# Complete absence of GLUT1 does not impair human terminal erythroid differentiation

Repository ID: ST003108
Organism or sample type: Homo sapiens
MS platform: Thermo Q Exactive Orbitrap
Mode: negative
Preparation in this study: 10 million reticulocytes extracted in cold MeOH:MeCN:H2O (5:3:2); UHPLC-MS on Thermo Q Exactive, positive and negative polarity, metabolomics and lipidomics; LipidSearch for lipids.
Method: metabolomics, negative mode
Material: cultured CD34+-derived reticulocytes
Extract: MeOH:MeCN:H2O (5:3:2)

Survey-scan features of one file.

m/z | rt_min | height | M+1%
139.000 | 0.62 | 3.6e4 | -
296.952 | 0.62 | 3.5e4 | -
448.996 | 0.62 | 3.4e4 | -
625.020 | 0.62 | 2.6e4 | -
595.030 | 0.62 | 2.3e4 | -
347.075 | 0.63 | 5.6e4 | -
323.050 | 0.63 | 4.9e4 | -
499.074 | 0.63 | 4.7e4 | -
364.940 | 0.63 | 4.6e4 | -
189.087 | 0.63 | 4.4e4 | -
177.039 | 0.63 | 4.3e4 | -
457.027 | 0.63 | 4.0e4 | -
593.122 | 0.63 | 3.9e4 | -
238.993 | 0.63 | 3.6e4 | -
198.049 | 0.63 | 3.4e4 | -
188.020 | 0.63 | 3.1e4 | -
172.022 | 0.63 | 3.0e4 | -
565.103 | 0.63 | 2.8e4 | -
633.091 | 0.64 | 1.5e4 | -
158.988 | 0.64 | 1.5e4 | -
509.040 | 0.64 | 1.5e4 | -
284.934 | 0.65 | 1.4e4 | -
157.993 | 0.65 | 1.0e4 | -
171.042 | 0.65 | 6.2e4 | -
129.054 | 0.65 | 5.0e4 | -
116.070 | 0.65 | 4.8e4 | -
180.065 | 0.65 | 3.4e4 | -
87.044 | 0.65 | 2.4e4 | -
137.034 | 0.65 | 1.8e4 | -
418.950 | 0.65 | 9.8e3 | -
322.931 | 0.66 | 2.8e4 | -
352.921 | 0.66 | 2.1e4 | -
312.864 | 0.66 | 1.8e4 | -
198.074 | 0.66 | 1.4e4 | -
378.893 | 0.66 | 1.1e4 | -
434.924 | 0.66 | 1.1e4 | -
476.870 | 0.66 | 9.9e3 | -
404.934 | 0.66 | 9.2e3 | -
462.917 | 0.66 | 7.6e3 | -
306.919 | 0.67 | 5.9e4 | -
336.909 | 0.67 | 5.1e4 | -
268.921 | 0.67 | 4.4e4 | -
254.905 | 0.67 | 4.3e4 | -
240.928 | 0.67 | 4.2e4 | -
322.893 | 0.67 | 3.7e4 | -
432.927 | 0.67 | 3.5e4 | -
402.938 | 0.67 | 2.8e4 | -
500.915 | 0.67 | 2.8e4 | -
418.912 | 0.67 | 2.7e4 | -
388.922 | 0.67 | 2.4e4 | -
308.916 | 0.67 | 2.4e4 | -
404.896 | 0.67 | 2.3e4 | -
514.930 | 0.67 | 2.1e4 | -
390.880 | 0.67 | 1.9e4 | -
472.883 | 0.67 | 1.8e4 | -
338.905 | 0.67 | 1.7e4 | -
516.888 | 0.67 | 1.6e4 | -
554.886 | 0.67 | 1.6e4 | -
582.918 | 0.67 | 1.6e4 | -
270.918 | 0.67 | 1.6e4 | -
324.890 | 0.67 | 1.6e4 | -
530.904 | 0.67 | 1.6e4 | -
598.892 | 0.67 | 1.5e4 | -
256.903 | 0.67 | 1.5e4 | -
484.941 | 0.67 | 1.5e4 | -
502.911 | 0.67 | 1.5e4 | -
612.907 | 0.67 | 1.4e4 | -
568.902 | 0.67 | 1.4e4 | -
448.901 | 0.67 | 1.4e4 | -
525.015 | 0.67 | 1.4e4 | -
636.890 | 0.67 | 1.2e4 | -
390.918 | 0.67 | 1.2e4 | -
366.898 | 0.67 | 1.2e4 | -
596.933 | 0.67 | 1.2e4 | -
664.921 | 0.67 | 1.2e4 | -
650.905 | 0.67 | 1.2e4 | -
352.882 | 0.67 | 1.2e4 | -
458.868 | 0.67 | 1.2e4 | -
488.858 | 0.67 | 1.2e4 | -
544.920 | 0.67 | 1.2e4 | -
406.893 | 0.67 | 1.2e4 | -
538.912 | 0.67 | 1.1e4 | -
420.870 | 0.67 | 1.1e4 | -
474.841 | 0.67 | 1.1e4 | -
420.908 | 0.67 | 1.1e4 | -
434.885 | 0.67 | 1.0e4 | -
552.928 | 0.67 | 9.6e3 | -
732.970 | 0.67 | 9.6e3 | -
678.936 | 0.67 | 8.5e3 | -
390.982 | 0.67 | 7.9e3 | -
130.943 | 0.67 | 7.5e3 | -
562.957 | 0.67 | 1.7e4 | -
556.845 | 0.67 | 1.0e4 | -
540.870 | 0.67 | 1.0e4 | -
490.854 | 0.67 | 9.3e3 | -
566.943 | 0.67 | 9.1e3 | -
427.985 | 0.67 | 8.6e3 | -
622.874 | 0.67 | 8.5e3 | -
638.848 | 0.67 | 8.0e3 | -
392.877 | 0.67 | 6.8e3 | -
